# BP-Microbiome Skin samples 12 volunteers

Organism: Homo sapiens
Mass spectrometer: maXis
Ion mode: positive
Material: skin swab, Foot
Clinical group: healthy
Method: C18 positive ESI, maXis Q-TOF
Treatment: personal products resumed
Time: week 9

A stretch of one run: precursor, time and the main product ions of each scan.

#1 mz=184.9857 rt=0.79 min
84.963,0.55
98.973,0.40
114.955,0.54
125.991,0.51
132.962,0.45
135.052,0.45
139.984,0.30
141.955,0.36
142.964,0.51
142.997,0.37
148.973,0.61
155.053,0.25
160.967,0.56
161.033,0.60
161.969,0.59
162.003,1.00
179.981,0.37

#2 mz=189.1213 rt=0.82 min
98.955,0.47
100.036,0.52
100.080,0.49
126.000,0.38
132.101,0.94
133.107,0.42
134.099,0.44
143.116,1.00
144.986,0.42
148.052,0.42
154.947,0.47
155.063,0.44
166.977,0.37
170.082,0.46
170.116,0.48
171.108,0.42
173.118,0.53
189.124,0.92

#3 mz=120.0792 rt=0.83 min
84.956,0.15
103.056,0.46
120.080,1.00

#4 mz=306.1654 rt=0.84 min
111.122,0.48
113.064,0.63
132.096,1.00
133.100,0.60
147.075,0.62
157.062,0.43
175.071,0.78
176.076,0.63
183.117,0.41
196.051,0.40
201.124,0.40
208.865,0.58
223.070,0.52
284.915,0.51
287.080,0.47
296.982,0.64
299.881,0.51
304.050,0.56

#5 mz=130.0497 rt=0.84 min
84.046,0.98
93.929,0.80
113.058,0.41
118.021,0.66
130.048,1.00

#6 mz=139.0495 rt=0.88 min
95.063,0.24
102.974,0.16
116.976,0.22
120.979,0.18
121.038,0.19
122.040,0.18
139.048,1.00

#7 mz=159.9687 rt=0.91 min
93.075,0.53
97.029,0.37
113.962,0.94
116.009,0.45
116.028,0.60
141.953,0.36
143.999,0.56
159.966,1.00

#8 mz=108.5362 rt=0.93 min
87.003,0.93
90.945,0.82
94.011,1.00

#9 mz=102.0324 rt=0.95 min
79.015,0.34
84.961,0.06
88.021,1.00
93.071,0.48

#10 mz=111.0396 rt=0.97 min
87.000,0.98
96.012,0.95
97.028,0.89
97.044,0.24
99.001,1.00
100.008,0.73
100.040,0.20
100.094,0.12
105.013,0.84
108.015,0.91

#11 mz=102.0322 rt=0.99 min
79.019,1.00
88.022,0.74
97.030,0.88
100.028,0.33

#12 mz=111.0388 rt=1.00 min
86.998,0.79
87.995,0.64
88.023,0.75
97.031,1.00
99.010,0.83

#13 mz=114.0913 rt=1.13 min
82.941,0.34
114.093,1.00

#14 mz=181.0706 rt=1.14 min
97.979,0.20
111.972,0.17
113.960,0.15
114.870,0.13
120.052,0.21
124.055,0.15
131.973,0.30
136.072,0.22
138.062,0.09
139.954,0.12
141.956,0.45
144.989,0.20
157.978,0.24
159.972,0.40
163.940,0.16
177.970,0.16
177.994,0.30
181.071,1.00

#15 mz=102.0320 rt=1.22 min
79.017,1.00
97.027,0.48

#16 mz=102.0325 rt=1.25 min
79.021,0.50
79.035,0.11
88.022,0.39
97.024,0.37
97.037,1.00

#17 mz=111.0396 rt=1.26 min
87.002,0.49
88.001,0.48
90.004,0.51
96.007,1.00
97.031,0.49
99.019,0.33
99.074,0.15

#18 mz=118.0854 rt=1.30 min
98.987,0.20
118.086,1.00

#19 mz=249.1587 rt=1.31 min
81.057,0.34
213.883,0.47
227.094,0.20
227.765,0.06
231.117,0.12
233.110,0.50
240.137,0.32
249.160,1.00

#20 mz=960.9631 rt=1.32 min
193.048,0.88
338.001,1.00
389.921,0.90
473.873,0.90
480.888,0.72
489.927,0.87
549.018,0.68
712.039,0.90
759.133,0.72
779.923,0.90
783.513,0.73
827.546,0.67
830.918,0.78
836.267,0.65
888.889,0.65
919.348,0.77
921.984,0.80
960.970,0.70

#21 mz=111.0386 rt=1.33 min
87.002,0.42
96.007,0.91
97.015,0.35
99.011,1.00

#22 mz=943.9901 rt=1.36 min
141.040,0.11
172.888,0.10
188.065,0.16
245.081,0.10
249.053,0.10
551.858,0.08
573.058,0.10
611.903,0.12
689.187,0.09
742.525,0.11
794.782,0.10
797.840,0.11
819.894,0.10
857.660,0.09
859.437,0.08
871.490,0.08
941.016,0.11
943.983,1.00

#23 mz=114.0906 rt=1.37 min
95.011,0.24
96.968,0.16
114.089,1.00

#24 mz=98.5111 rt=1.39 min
79.015,0.68
87.003,0.99
88.025,1.00
97.005,0.76

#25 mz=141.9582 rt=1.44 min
82.024,0.27
97.101,0.35
101.001,0.45
107.087,0.10
113.960,0.31
123.965,0.34
125.096,1.00

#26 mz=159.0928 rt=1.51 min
97.967,0.56
136.946,0.57
140.960,0.38
141.090,0.62
141.960,0.45
159.091,1.00

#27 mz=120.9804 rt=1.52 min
84.958,0.60
88.021,0.93
97.025,0.77
102.052,0.73
103.057,1.00
107.069,0.56

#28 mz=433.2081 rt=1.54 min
86.055,0.49
188.072,0.55
189.071,0.37
205.095,1.00
206.103,0.39
224.051,0.42
227.076,0.39
227.173,0.87
227.741,0.20
229.018,0.40
229.226,0.19
335.018,0.30
382.145,0.49
391.029,0.40
393.020,0.28
405.016,0.26
420.410,0.23
425.205,0.74

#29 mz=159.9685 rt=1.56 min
88.928,0.24
89.941,0.49
97.966,0.36
125.900,0.63
131.978,0.47
132.079,0.09
141.960,0.47
143.104,0.73
148.977,0.43
151.045,0.15
159.967,1.00

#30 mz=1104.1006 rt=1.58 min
181.081,0.20
183.099,1.00
183.147,0.20
184.108,0.23
187.052,0.24
249.064,0.19
293.202,0.17
451.751,0.21
561.115,0.16
625.998,0.23
642.897,0.19
693.965,0.19
762.999,0.16
938.737,0.26
1010.915,0.19
1022.451,0.22
1043.394,0.27
1092.609,0.18
